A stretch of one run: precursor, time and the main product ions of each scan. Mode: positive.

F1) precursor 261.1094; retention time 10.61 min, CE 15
mass       Height
---------------------
204.1000   999
214.9439   926
146.0826   755
216.1768   755
122.0984   585
246.1922   560
135.0961   512
204.1115   512
245.1256   390
244.1405   366

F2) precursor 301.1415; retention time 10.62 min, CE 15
mass       Height
---------------------
217.1016   999
230.0989   617
174.0797   446
259.2166   425
135.0276   417
119.0848   383
263.1505   340
201.1348   319

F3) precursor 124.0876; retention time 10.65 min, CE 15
mass       Height
---------------------
124.0784   999

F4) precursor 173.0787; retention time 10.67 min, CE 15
mass       Height
---------------------
160.0882   999
144.0837   932
159.0772   833
143.0580   500

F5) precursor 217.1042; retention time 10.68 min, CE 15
mass       Height
---------------------
120.0854   999
109.0749   542
155.0602   542
119.0863   515
160.1097   515
178.1435   515
137.1063   406
145.0866   406
149.0135   406
185.1145   406
186.1209   406

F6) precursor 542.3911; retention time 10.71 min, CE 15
mass       Height
---------------------
130.9343   999
346.8036   906
295.7923   629
530.4103   611
432.2632   481
512.2883   426
370.4328   407
355.2813   351
513.8035   351
310.2748   314
404.7802   314
297.6817   278
503.2831   278
397.0960   259

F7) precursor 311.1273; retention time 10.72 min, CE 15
mass       Height
---------------------
169.0140   999
215.0967   930
135.0454   896
288.3213   758
202.0852   586

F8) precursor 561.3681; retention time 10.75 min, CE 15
mass       Height
---------------------
561.3648   999
269.7943   599
479.1955   438
353.0428   346
357.1456   346
425.2924   346
520.6232   323

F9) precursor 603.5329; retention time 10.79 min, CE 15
mass       Height
---------------------
603.5288   999
603.5395   504
418.2259   298
369.0294   221
527.6664   209
351.4218   203
384.3586   203
136.1193   196
469.9571   190
589.4368   177
135.1140   171
109.0996   166
185.0978   165
523.4695   165
123.1173   158
286.0100   158
469.4171   158
247.2430   152
291.8194   146
584.3539   139
383.2428   120
442.0927   120

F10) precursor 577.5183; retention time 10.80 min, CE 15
mass       Height
---------------------
577.5186   999
247.2425   166
344.1873   111
121.1031   98
124.1239   94
141.1314   81
290.0635   77
477.3869   77
479.3947   77
244.8877   76
300.7553   72
329.0931   72
379.3123   64
425.3293   64
502.0121   60

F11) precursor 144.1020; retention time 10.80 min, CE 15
mass       Height
---------------------
144.0994   999
103.9567   386

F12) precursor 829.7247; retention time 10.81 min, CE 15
mass       Height
---------------------
829.7285   999
551.5045   219
241.0993   141
501.9340   110
123.1154   106
538.4951   102
147.0634   94
573.4846   90
676.1045   90
537.4882   86
797.3650   86
382.7876   78
627.1379   78
281.9580   70
266.9957   67
411.2624   63
563.0853   63

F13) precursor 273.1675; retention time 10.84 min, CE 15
mass       Height
---------------------
160.0495   999
130.1292   793
208.0706   709
257.1202   626
164.0564   417
247.1166   417
120.0806   412
187.1234   375
108.0664   355
188.2316   334
149.1203   313
186.0904   313
190.1048   313

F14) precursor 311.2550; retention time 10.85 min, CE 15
mass       Height
---------------------
296.1513   999
291.0993   677
202.2106   580
242.1898   580
232.0681   483
232.0019   451

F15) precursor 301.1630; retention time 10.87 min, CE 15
mass       Height
---------------------
239.0984   999
204.1750   767
185.8889   482
146.0974   375
121.0905   357
189.0285   356
165.1564   285
246.1274   285
243.1240   268
260.1023   250

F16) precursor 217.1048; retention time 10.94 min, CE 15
mass       Height
---------------------
159.0582   999
217.1033   928
176.1500   904
119.0865   738
120.0566   707
164.1284   690
163.1360   689
139.0830   571
175.9888   571
160.1102   357
174.1046   357

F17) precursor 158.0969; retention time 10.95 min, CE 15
mass       Height
---------------------
117.0582   999
144.0835   624
122.0877   602
158.0950   580
120.0829   441
143.0727   371

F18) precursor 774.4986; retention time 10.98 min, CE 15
mass       Height
---------------------
774.4914   999
774.5054   657
764.5125   99
570.2907   97
706.7723   92
405.2091   68
628.2748   68
147.0792   66
593.4330   64
731.4824   57
480.3693   54
743.8143   54
193.0522   52
623.5136   52
756.2296   52
594.8194   50
633.9913   50
364.1782   47
753.7659   47
442.9398   42
703.3237   42
592.4327   40

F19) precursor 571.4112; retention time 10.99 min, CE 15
mass       Height
---------------------
316.6908   999
434.2165   509
374.0337   471
345.7820   452
251.1240   450
358.2846   415
322.8637   377
485.3467   377
274.1659   358
561.4066   358
371.2432   320
488.3544   302
511.1900   283

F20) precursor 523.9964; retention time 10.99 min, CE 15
mass       Height
---------------------
160.0548   999
319.1439   785
216.2047   642
269.1823   642
151.1652   628
273.1646   535
325.0849   535

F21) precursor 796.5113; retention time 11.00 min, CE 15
mass       Height
---------------------
746.4572   999
730.9741   980
645.8841   811
627.8707   792
726.0161   622
515.3601   603
649.1295   547
783.4363   490
730.4707   320
122.1557   302
545.7359   283

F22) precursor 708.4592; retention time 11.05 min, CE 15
mass       Height
---------------------
708.4639   999
620.9841   38
177.1098   27
152.8141   19
687.9333   19
494.5088   16
586.0347   16
471.0696   16
699.6769   16
576.5553   14
507.9594   13
620.6370   11
141.0543   11
393.1863   11
647.4494   11

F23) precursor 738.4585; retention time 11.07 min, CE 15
mass       Height
---------------------
716.0838   999
541.1086   692
488.6831   435
688.1763   435
481.3547   410
443.4675   359

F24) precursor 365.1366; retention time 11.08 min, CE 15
mass       Height
---------------------
141.0978   999
362.8165   742
129.0652   714
222.0913   685
202.0761   628
220.2064   599
271.0887   571
237.1421   542
349.2066   400

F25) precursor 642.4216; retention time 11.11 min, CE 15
mass       Height
---------------------
642.4208   999
523.9092   25
614.1169   18
614.3895   16
500.0428   15
449.3738   14
493.8647   14
555.0903   14
636.7648   14
583.1707   12
545.8809   12
488.5054   11
436.2028   10
604.8655   10
362.7374   10
616.4228   10
480.8800   9
625.2778   9
205.1869   9
525.6608   9
535.3921   9
627.5098   9

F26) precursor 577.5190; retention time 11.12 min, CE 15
mass       Height
---------------------
577.5249   999
319.6789   457
153.8017   241
466.4839   215
499.9720   190
111.1181   172
576.0086   164
247.2669   146
111.9517   129
409.1783   121

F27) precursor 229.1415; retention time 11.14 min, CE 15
mass       Height
---------------------
124.0889   999
229.1428   814
212.0616   740
132.0549   592
212.1047   592
174.1266   555
188.1460   481
159.0688   389
174.0775   389
150.0788   367
147.0766   347
134.0980   278
136.0870   278
108.0654   259

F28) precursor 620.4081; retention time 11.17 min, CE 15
mass       Height
---------------------
620.4166   999
620.4067   358
405.7375   233
496.9369   226
598.7961   211
390.1732   204
220.0944   190
280.1105   182
497.3542   182
443.7887   175
560.5352   168
239.0782   160
460.3460   160
503.7466   153
594.7225   153
312.8249   146
324.1760   109
409.2542   109
230.7418   102

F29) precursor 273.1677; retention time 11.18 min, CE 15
mass       Height
---------------------
153.0710   999
231.0657   939
119.0881   848
176.1444   818
230.1397   757
178.0768   726
216.1004   666
217.1289   666
131.0722   636
188.1153   605
229.0716   605
171.1173   545
107.0576   454

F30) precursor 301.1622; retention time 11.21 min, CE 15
mass       Height
---------------------
181.9755   999
259.1520   836
247.1327   571
271.2177   571
104.0502   550
234.1225   530
123.0809   510
204.1770   510
255.1645   489
246.1841   469
162.0912   408
174.0911   408
120.1304   387
120.0849   347

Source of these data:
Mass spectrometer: Waters SYNAPT G2-S
